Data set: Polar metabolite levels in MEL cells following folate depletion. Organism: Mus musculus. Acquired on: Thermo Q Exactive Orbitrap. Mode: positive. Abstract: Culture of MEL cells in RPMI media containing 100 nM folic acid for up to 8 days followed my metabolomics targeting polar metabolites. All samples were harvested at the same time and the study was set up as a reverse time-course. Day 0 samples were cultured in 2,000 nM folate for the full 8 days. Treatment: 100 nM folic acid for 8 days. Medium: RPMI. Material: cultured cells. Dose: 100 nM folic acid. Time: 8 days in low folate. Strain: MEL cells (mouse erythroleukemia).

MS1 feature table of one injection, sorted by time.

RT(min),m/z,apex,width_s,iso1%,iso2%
5.94,358.980,1.5e5,99,-,-
5.96,415.042,2.2e5,115,-,-
5.96,252.108,2.0e5,22,-,-
5.96,128.058,1.8e5,19,-,-
5.96,143.056,1.8e5,20,-,-
5.96,116.045,1.2e5,16,-,-
5.96,163.073,1.1e5,17,-,-
5.96,184.133,9.4e4,53,-,-
5.96,200.128,7.8e4,22,-,-
5.96,748.614,7.8e4,6,-,-
5.96,311.185,7.6e4,7,-,-
5.96,106.086,7.0e4,16,-,-
5.96,162.131,6.4e4,16,-,-
5.96,280.162,6.2e4,4,-,-
5.96,254.211,5.9e4,4,-,-
5.96,354.285,5.8e4,10,-,-
5.96,359.290,5.6e4,7,-,-
5.96,304.175,5.5e4,9,-,-
5.96,224.128,5.4e4,6,-,-
5.98,132.096,2.3e5,6,-,-
5.98,162.083,2.0e5,17,-,-
5.98,139.113,1.3e5,6,-,-
5.98,311.269,7.3e4,9,-,-
5.98,148.025,7.2e4,14,-,-
5.98,275.232,6.0e4,4,-,-
5.98,178.072,5.8e4,10,-,-
6.01,114.055,2.3e5,74,-,-
6.01,206.040,8.8e4,23,-,-
6.03,84.044,3.0e5,27,-,-
6.03,383.202,1.3e5,13,-,-
6.03,141.123,1.0e5,13,-,-
6.03,173.056,9.0e4,46,-,-
6.03,226.191,8.2e4,16,-,-
6.03,290.123,8.0e4,21,-,-
6.03,354.285,7.4e4,6,-,-
6.03,257.153,7.0e4,14,-,-
6.03,721.592,6.3e4,12,-,-
6.05,167.154,4.6e5,272,-,-
6.05,137.046,4.4e5,23,-,-
6.05,170.096,2.3e5,391,-,-
6.05,772.584,7.5e4,16,-,-
6.05,314.147,7.5e4,23,-,-
6.05,170.117,7.1e4,11,-,-
6.05,388.254,6.6e4,14,-,-
6.05,411.046,6.2e4,4,-,-
6.08,469.436,1.9e5,17,30,-
6.08,680.479,9.7e4,39,-,-
6.08,228.123,8.7e4,49,-,-
6.08,252.053,8.2e4,10,-,-
6.08,377.251,6.8e4,14,-,-
6.08,139.018,6.4e4,23,-,-
6.08,256.227,6.0e4,10,-,-
6.10,370.233,2.9e5,19,23,-
6.10,168.138,1.9e5,321,-,-
6.10,160.181,7.9e4,76,-,-
6.10,291.070,7.8e4,13,-,-
6.10,155.154,7.0e4,23,-,-
6.10,155.118,6.5e4,6,-,-
6.10,747.572,6.4e4,12,-,-
6.10,171.186,6.0e4,9,-,-
6.13,269.088,2.7e5,19,-,-
6.13,332.163,7.8e4,21,-,-
6.13,180.102,6.5e4,7,-,-
6.13,338.156,6.4e4,6,-,-
6.13,168.158,6.1e4,13,-,-
6.13,340.268,5.5e4,16,-,-
6.15,207.124,7.0e4,14,-,-
6.15,150.027,6.3e4,9,-,-
6.15,274.201,5.8e4,4,-,-
6.15,129.102,5.8e4,12,-,-
6.15,323.145,6.6e4,19,-,-
6.20,132.107,1.1e5,6,-,-
6.20,252.119,8.6e4,14,-,-
6.20,165.113,6.2e4,16,-,-
6.20,126.066,5.6e4,6,-,-
6.22,814.686,9.0e4,27,-,-
6.22,169.134,7.2e4,17,-,-
6.22,193.134,5.5e4,9,-,-
6.23,321.129,6.0e4,14,-,-
6.25,746.567,8.0e4,12,-,-
6.25,155.107,6.9e4,51,-,-
6.25,340.971,5.6e4,13,-,-
6.25,168.150,5.4e4,9,-,-
6.27,102.055,1.0e5,29,-,-
6.27,150.052,9.6e4,7,-,-
6.27,183.149,9.2e4,52,-,-
6.27,227.103,7.0e4,12,-,-
6.27,218.113,6.8e4,10,-,-
6.27,203.183,6.6e4,65,-,-
6.27,280.162,5.9e4,7,-,-
6.27,236.164,5.7e4,9,-,-
6.29,185.165,2.4e5,153,-,-
6.29,318.227,5.5e4,7,-,-
6.32,162.112,1.8e5,19,-,-
6.32,156.987,6.7e4,26,-,-
6.32,205.087,5.9e4,23,-,-
6.37,207.061,3.7e5,39,-,-
6.37,235.092,3.6e5,54,-,-
6.37,148.043,3.1e5,24,-,-
6.37,159.092,2.1e5,22,-,-
6.37,215.131,1.5e5,17,-,-
6.37,120.065,9.3e4,38,-,-
6.37,146.060,9.1e4,23,-,-
6.37,388.189,6.8e4,17,-,-
6.37,200.128,6.7e4,20,-,-
6.37,153.051,6.3e4,56,-,-
6.37,295.023,5.9e4,13,-,-
6.39,158.068,7.4e5,22,-,-
6.39,210.061,6.7e5,30,-,-
6.39,199.107,5.6e5,23,-,-
6.39,104.053,3.7e5,22,-,-
6.39,182.190,3.7e5,29,-,-
6.39,157.072,1.4e5,22,-,-
6.39,140.044,1.4e5,16,-,-
6.39,428.084,7.5e4,4,-,-
6.39,91.743,6.9e4,13,-,-
6.39,448.991,6.3e4,31,-,-
6.39,735.571,5.8e4,22,-,-
6.39,274.165,5.7e4,4,-,-
6.39,126.103,5.7e4,12,-,-
6.39,288.180,5.4e4,4,-,-
6.41,155.069,7.1e5,23,-,-
6.41,109.063,2.8e5,22,-,-
6.41,203.103,2.1e5,23,-,-
6.41,264.155,1.4e5,30,-,-
6.41,151.058,1.4e5,20,-,-
6.41,116.126,1.3e5,242,-,-
6.41,158.076,9.7e4,12,-,-
6.41,154.134,6.0e4,13,-,-
6.44,154.056,2.1e5,24,-,-
6.44,238.092,1.4e5,29,-,-
6.44,155.075,1.2e5,22,-,-
6.44,166.053,1.2e5,23,-,-
6.44,172.067,8.7e4,23,-,-
6.44,136.022,7.0e4,10,-,-
6.44,227.079,6.5e4,10,-,-
6.44,151.056,6.2e4,24,-,-
6.44,245.149,6.0e4,17,-,-
6.46,384.403,2.0e5,52,7,-
6.46,372.151,6.5e4,12,-,-
6.46,127.087,5.7e4,30,-,-
6.46,243.053,5.5e4,20,-,-
6.47,283.123,7.9e4,19,-,-
6.48,353.192,1.0e5,12,-,-
6.48,266.160,7.6e4,32,-,-
6.48,360.311,6.0e4,6,-,-
6.51,426.187,2.0e5,13,25,-
6.51,98.096,6.4e4,60,-,-
6.51,282.119,6.6e5,18,-,-
6.53,371.148,4.4e5,12,-,-
6.53,377.162,3.3e5,13,10,-
6.56,248.094,1.6e5,17,-,-
6.56,230.083,1.2e5,19,-,-
6.56,348.053,6.5e4,19,-,-
6.56,372.131,6.3e4,20,-,-
6.58,138.055,5.6e5,23,-,-
6.58,144.066,4.4e5,25,-,-
6.58,260.053,3.3e5,18,-,-
6.58,126.055,2.5e5,20,-,-
6.58,325.160,1.7e5,16,-,-
6.58,168.066,1.7e5,28,-,-
6.58,370.132,1.4e5,21,-,-
6.58,326.071,1.1e5,19,-,-
6.58,467.168,1.0e5,19,25,-
6.58,365.172,8.5e4,14,-,-
6.58,292.155,7.6e4,19,-,-
6.58,814.685,5.8e4,7,-,-
6.59,371.129,5.5e5,22,-,-
6.61,293.151,2.8e5,19,-,-
6.61,171.186,5.7e4,41,-,-
6.63,244.092,1.3e5,16,-,-
6.63,310.197,1.0e5,23,-,-
6.65,147.076,8.9e4,15,-,-
6.65,245.160,8.1e4,19,-,-
6.68,247.098,1.3e5,19,-,-
6.73,118.123,2.0e5,17,-,-
6.73,250.109,1.2e5,19,-,-
6.73,262.069,1.1e5,16,-,-
6.73,373.144,8.7e4,17,-,-
6.73,269.170,8.3e4,13,-,-
6.75,328.086,1.1e5,16,-,-
6.75,146.118,8.1e4,12,-,-
6.75,279.093,5.5e4,28,-,-
6.80,166.107,3.4e5,17,-,-
6.80,90.091,2.4e5,16,-,-
6.82,238.111,5.9e4,35,-,-
6.85,178.123,2.4e5,23,-,-
6.85,200.128,5.9e4,33,-,-
6.87,153.054,5.9e4,16,-,-
6.90,190.013,1.7e5,18,-,-
6.90,197.114,1.6e5,15,-,-
6.94,240.156,8.9e4,16,-,-
6.97,203.139,3.4e5,18,-,-
6.97,162.998,1.2e5,71,-,-
6.97,286.661,9.9e4,9,25,-
6.97,123.040,5.6e4,33,-,-
6.97,274.165,5.4e4,16,-,-
6.99,168.077,2.0e5,19,-,-
6.99,185.184,2.0e5,145,-,-
6.99,217.191,1.5e5,115,-,-
6.99,429.245,1.4e5,20,21,-
6.99,177.088,1.4e5,16,-,-
6.99,128.953,1.2e5,24,-,-
6.99,159.157,8.0e4,13,-,-
6.99,139.018,5.9e4,46,-,-
6.99,142.142,5.4e4,8,-,-
7.02,156.150,3.7e5,155,-,-
7.02,129.102,1.8e5,19,-,-
7.02,136.022,5.8e4,34,-,-
7.06,237.108,7.0e5,57,-,-
7.06,124.024,1.8e5,31,-,-
7.06,234.982,1.3e5,75,-,-
7.06,117.139,1.0e5,39,-,-
7.06,142.035,9.5e4,26,-,-
7.06,257.074,7.9e4,16,-,-
7.06,280.150,7.2e4,17,-,-
7.06,245.149,6.3e4,42,-,-
7.06,246.170,5.5e4,33,-,-
7.10,140.002,7.1e5,31,5,-
7.10,219.097,5.7e5,13,-,-
7.10,165.051,4.8e5,28,10,11
7.10,188.176,3.4e5,58,-,-
7.10,232.043,3.1e5,42,-,-
7.10,214.032,3.0e5,31,-,-
7.10,186.196,1.5e5,64,-,-
7.10,129.139,1.5e5,37,-,-
7.10,98.975,1.2e5,32,-,-
7.10,264.155,1.1e5,9,-,-
7.10,158.012,1.1e5,26,-,-
7.10,230.006,9.8e4,27,-,-
7.10,198.087,7.6e4,18,-,-
7.10,145.170,7.1e4,32,-,-
7.10,241.079,6.8e4,13,-,-
7.10,112.112,6.4e4,9,-,-
7.13,149.013,1.5e5,88,-,-
7.13,246.074,7.3e4,28,-,-
7.17,240.207,9.9e4,14,-,-
7.17,253.129,9.0e4,8,-,-
7.17,307.122,8.8e4,13,-,-
7.17,245.233,7.6e4,17,-,-
7.17,151.012,6.6e4,62,-,-
7.17,219.080,6.5e4,12,-,-
7.17,227.102,5.5e4,29,-,-
7.19,371.192,1.6e5,10,-,-
7.21,205.082,7.3e5,9,-,-
7.21,172.060,6.3e5,9,-,-
7.21,248.113,5.1e5,14,-,-
7.21,211.069,4.7e5,7,-,-
7.21,284.074,3.8e5,7,-,-
7.21,250.139,3.7e5,7,-,-
7.21,327.166,2.5e5,7,-,-
7.21,164.092,1.8e5,9,-,-
7.21,251.123,1.8e5,7,-,-
7.21,390.079,1.8e5,6,-,-
7.21,170.092,1.8e5,9,-,-
7.21,396.087,1.4e5,7,-,-
7.21,141.066,1.3e5,12,-,-
7.21,291.166,1.2e5,5,-,-
7.21,341.182,1.1e5,8,-,-
7.21,159.168,1.0e5,75,-,-
7.21,367.197,9.8e4,10,-,-
7.21,312.120,9.4e4,8,-,-
7.21,281.076,8.0e4,8,-,-
7.21,284.134,7.5e4,8,-,-
7.21,133.134,7.0e4,49,-,-
7.21,235.913,5.6e4,20,-,-
7.21,288.203,5.6e4,16,-,-
7.23,346.054,2.1e5,7,21,-
7.23,314.123,9.1e4,9,-,-
7.23,257.186,6.6e4,12,-,-
7.23,276.180,6.0e4,10,-,-
7.25,307.150,7.7e5,7,11,-
7.25,316.102,6.3e5,8,14,-
7.25,194.048,5.9e5,11,-,-
7.25,304.150,4.9e5,6,15,-
7.25,467.187,4.5e5,7,15,-
7.25,311.087,3.9e5,6,17,-
7.25,274.139,3.6e5,7,-,-
7.25,377.155,3.2e5,7,13,-
7.25,226.071,2.6e5,9,-,-
7.25,357.177,2.5e5,7,-,-
7.25,148.097,2.2e5,28,-,-
7.25,344.145,2.0e5,6,-,-
7.25,758.567,1.7e5,9,-,-
7.25,157.061,1.4e5,9,-,-
7.25,188.055,1.3e5,16,-,-
7.25,469.203,1.2e5,7,-,-
7.25,320.145,1.1e5,7,-,-
7.25,262.091,1.1e5,16,-,-
7.25,168.069,1.1e5,16,-,-
7.25,198.112,1.0e5,213,-,-
7.25,415.211,9.1e4,7,-,-
7.25,356.218,8.9e4,9,-,-
7.25,339.176,8.8e4,8,-,-
7.25,253.103,8.1e4,15,-,-
7.25,281.113,7.9e4,7,-,-
7.25,103.956,7.3e4,20,-,-
7.25,188.092,7.3e4,21,-,-
7.25,400.243,7.0e4,9,-,-
7.25,257.153,6.9e4,31,-,-
7.25,263.123,6.4e4,5,-,-
7.25,379.171,6.3e4,5,-,-
7.25,475.216,6.0e4,7,-,-
7.25,456.162,5.6e4,9,-,-
7.27,282.083,5.8e5,9,12,-
7.27,309.129,6.8e4,10,-,-
7.29,88.076,7.0e5,96,-,-
7.29,761.587,3.6e5,44,17,-
7.29,123.097,3.4e5,9,-,-
7.29,131.118,1.5e5,304,-,-
7.29,392.118,1.4e5,7,-,-
7.29,146.081,1.3e5,18,-,-
7.29,228.232,1.3e5,22,-,-
7.29,787.601,1.3e5,9,-,-
7.29,233.915,9.9e4,16,-,-
7.29,358.107,9.2e4,7,-,-
7.29,241.059,8.8e4,9,-,-
7.29,345.189,7.5e4,7,-,-
7.29,292.142,7.0e4,9,-,-
7.29,316.175,6.7e4,7,-,-
7.29,336.326,6.6e4,9,-,-
7.29,280.162,6.0e4,9,-,-
7.29,308.117,5.9e4,7,-,-
7.31,442.243,8.2e4,16,-,-
7.32,116.105,5.6e5,7,-,-
7.32,199.180,2.7e5,400,-,-
7.32,220.129,2.2e5,9,-,-
7.32,310.176,1.3e5,13,-,-
7.32,813.681,1.3e5,9,-,-
7.32,352.321,1.2e5,9,-,-
7.32,100.112,1.2e5,37,-,-
7.32,313.175,8.7e4,9,-,-
7.32,407.177,8.5e4,7,-,-
7.32,260.196,8.2e4,11,-,-
7.32,269.211,7.9e4,11,-,-
7.32,451.006,7.9e4,7,-,-
7.32,313.127,7.6e4,7,-,-
7.32,390.204,7.2e4,5,-,-
7.32,326.070,6.4e4,7,-,-
7.32,489.359,6.1e4,7,-,-
7.32,276.108,5.9e4,7,-,-
7.32,301.284,5.7e4,7,-,-
7.34,292.113,7.1e4,9,-,-
7.36,241.117,7.3e5,18,-,-
7.36,158.045,6.9e5,14,-,-
7.36,242.125,5.9e5,21,-,-
7.36,116.111,4.7e5,11,-,-
7.36,290.134,4.5e5,10,3,-
7.36,212.212,2.3e5,91,-,-
7.36,329.098,2.2e5,19,-,-
7.36,183.149,1.8e5,9,-,-
7.36,471.105,1.2e5,15,-,-
7.36,163.054,1.1e5,11,-,-
7.36,454.408,1.0e5,7,-,-
7.36,284.206,9.9e4,11,-,-
7.36,350.326,9.3e4,11,-,-
7.36,272.138,8.6e4,17,-,-
7.36,356.279,8.1e4,11,-,-
7.36,356.122,7.3e4,7,-,-
7.36,270.144,6.8e4,7,-,-
7.36,352.061,6.5e4,7,-,-
7.36,355.116,6.2e4,9,-,-
7.36,314.268,5.9e4,11,-,-
7.36,275.258,5.9e4,7,-,-
7.36,295.128,5.5e4,7,-,-
7.40,160.034,3.1e5,16,-,-
7.40,353.120,2.4e5,72,-,-
7.40,221.017,2.2e5,21,-,-
7.40,124.089,1.9e5,14,-,-
7.40,255.008,1.5e5,7,-,-
7.40,290.268,1.4e5,7,-,-
7.40,747.607,1.2e5,16,-,-
7.40,360.977,1.0e5,40,-,-
7.40,287.196,1.0e5,7,-,-
7.40,326.018,8.5e4,7,-,-
7.40,252.144,8.5e4,21,-,-
7.40,398.203,8.4e4,11,-,-
7.40,442.100,7.8e4,7,-,-
7.40,472.362,7.1e4,9,-,-
7.40,378.358,7.1e4,7,-,-
7.40,309.148,6.4e4,9,-,-
7.44,116.078,7.1e5,14,-,-
7.44,116.029,7.1e5,14,-,-
7.44,116.063,5.1e5,14,-,-
7.44,116.058,5.0e5,7,-,-
7.44,185.092,4.3e5,14,-,-
7.44,237.148,3.6e5,14,-,-
7.44,245.113,2.8e5,18,-,-
7.44,420.318,2.0e5,30,-,-
7.44,120.066,1.6e5,18,-,-
7.44,501.390,1.6e5,19,13,-
7.44,343.174,1.1e5,22,-,-
7.44,332.279,1.1e5,7,-,-
7.44,344.206,1.1e5,9,-,-
7.44,344.227,1.0e5,7,-,-
7.44,348.070,9.5e4,7,-,-
7.44,439.100,9.4e4,7,-,-
7.44,444.161,9.3e4,9,-,-
7.44,308.043,8.4e4,9,-,-
7.44,354.284,8.1e4,7,-,-
